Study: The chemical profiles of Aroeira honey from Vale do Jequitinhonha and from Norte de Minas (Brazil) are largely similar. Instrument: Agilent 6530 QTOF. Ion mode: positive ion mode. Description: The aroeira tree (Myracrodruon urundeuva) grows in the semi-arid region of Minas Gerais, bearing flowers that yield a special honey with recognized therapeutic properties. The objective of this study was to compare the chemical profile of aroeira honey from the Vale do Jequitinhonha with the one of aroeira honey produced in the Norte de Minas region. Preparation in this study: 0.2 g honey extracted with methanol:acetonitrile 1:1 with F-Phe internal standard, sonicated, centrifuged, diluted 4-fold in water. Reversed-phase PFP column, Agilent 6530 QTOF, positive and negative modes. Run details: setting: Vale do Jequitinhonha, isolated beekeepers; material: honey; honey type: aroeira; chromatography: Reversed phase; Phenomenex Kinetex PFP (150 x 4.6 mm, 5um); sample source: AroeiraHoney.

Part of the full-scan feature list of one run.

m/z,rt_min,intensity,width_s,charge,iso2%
385.050,9.40,1.5e3,4,-,-
300.995,9.40,1.3e3,5,-,-
267.065,9.40,1.3e3,6,-,-
274.123,9.40,1.3e3,3,-,-
343.130,9.40,1.2e3,5,-,-
275.995,9.40,1.2e3,6,-,-
114.066,9.40,1.1e3,13,-,-
207.030,9.40,1.1e3,4,-,-
144.100,9.40,1.1e3,9,-,-
943.996,9.40,9.9e2,8,-,-
151.074,9.40,9.6e2,19,-,-
373.183,9.41,2.7e3,4,1,-
388.256,9.41,1.8e3,3,-,-
345.149,9.41,1.1e3,10,-,-
371.227,9.42,3.5e3,3,-,-
285.125,9.42,1.2e3,6,-,-
317.117,9.42,9.5e2,8,-,-
111.092,9.42,1.1e3,7,-,-
140.954,9.42,9.8e2,13,-,-
399.126,9.43,1.7e3,16,-,-
360.130,9.43,9.5e2,5,-,-
233.137,9.44,1.2e3,4,-,-
141.002,9.44,1.1e3,13,-,-
109.067,9.44,1.0e3,4,-,-
122.126,9.44,9.6e2,6,-,-
183.092,9.45,1.8e3,5,-,-
339.085,9.45,1.4e3,5,-,-
126.949,9.45,1.1e3,5,-,-
446.795,9.45,1.0e3,7,-,-
270.088,9.46,1.8e3,3,-,-
216.125,9.46,1.2e3,26,-,-
347.088,9.47,2.0e3,5,-,-
141.958,9.47,1.4e3,27,-,-
269.130,9.47,1.4e3,6,-,-
158.060,9.48,9.6e2,14,-,-
267.122,9.49,1.2e3,4,-,-
352.108,9.49,1.2e3,3,-,-
126.968,9.49,1.2e3,12,-,-
425.160,9.49,1.2e3,4,-,-
411.156,9.49,1.2e3,6,-,-
234.149,9.50,1.5e3,22,-,-
140.959,9.50,9.8e2,6,-,-
132.102,9.51,1.3e3,16,-,-
279.158,9.51,1.1e3,32,-,-
313.121,9.51,1.0e3,17,-,-
373.154,9.52,1.5e3,4,-,-
158.096,9.52,1.0e3,4,-,-
188.071,9.52,2.9e3,4,-,-
194.120,9.52,9.6e2,3,-,-
114.094,9.53,1.1e3,3,-,-
148.040,9.53,1.1e3,11,-,-
203.082,9.53,1.0e3,4,-,-
274.117,9.54,2.7e3,5,-,-
337.091,9.54,2.0e3,7,-,-
476.183,9.54,1.2e3,4,-,-
473.191,9.55,3.5e3,7,1,-
347.126,9.55,2.9e3,7,-,-
110.068,9.55,1.4e3,8,-,-
243.113,9.55,1.3e3,4,-,-
112.007,9.55,1.2e3,3,-,-
120.046,9.55,1.1e3,10,-,-
160.073,9.55,1.0e3,9,-,-
243.943,9.55,9.6e2,14,-,-
162.113,9.55,9.2e2,11,-,-
127.074,9.56,1.1e3,29,-,-
128.071,9.56,1.1e3,5,-,-
241.944,9.57,2.8e3,327,-,-
244.942,9.57,2.5e3,51,-,-
289.128,9.57,1.1e3,6,-,-
172.039,9.58,1.5e3,5,-,-
162.054,9.58,1.3e3,6,-,-
195.088,9.58,3.1e3,5,-,-
265.134,9.58,2.1e3,4,-,-
116.050,9.58,2.0e3,4,-,-
421.166,9.58,1.1e3,4,-,-
371.168,9.59,2.4e3,6,-,-
122.969,9.59,1.2e3,28,-,-
216.124,9.59,1.2e3,5,-,-
160.077,9.59,1.1e3,5,-,-
116.931,9.59,1.0e3,26,-,-
123.081,9.60,1.4e3,21,-,-
159.091,9.60,1.4e3,7,-,-
394.143,9.60,1.4e3,3,-,-
239.084,9.60,1.2e3,13,-,-
311.141,9.60,1.2e3,3,-,-
245.081,9.60,9.9e2,7,-,-
260.093,9.61,1.9e3,5,-,-
150.113,9.61,1.7e3,61,-,-
114.091,9.61,1.6e3,12,-,-
201.122,9.61,1.3e3,7,-,-
124.039,9.61,1.2e3,9,-,-
319.172,9.62,3.1e3,6,-,-
273.126,9.62,1.5e3,6,-,-
360.136,9.62,1.5e3,4,-,-
132.081,9.62,1.1e3,13,-,-
209.080,9.62,1.0e3,16,-,-
173.109,9.63,2.5e3,3,-,-
335.101,9.63,1.3e3,8,-,-
140.954,9.63,1.1e3,5,-,-
409.177,9.63,1.1e3,4,-,-
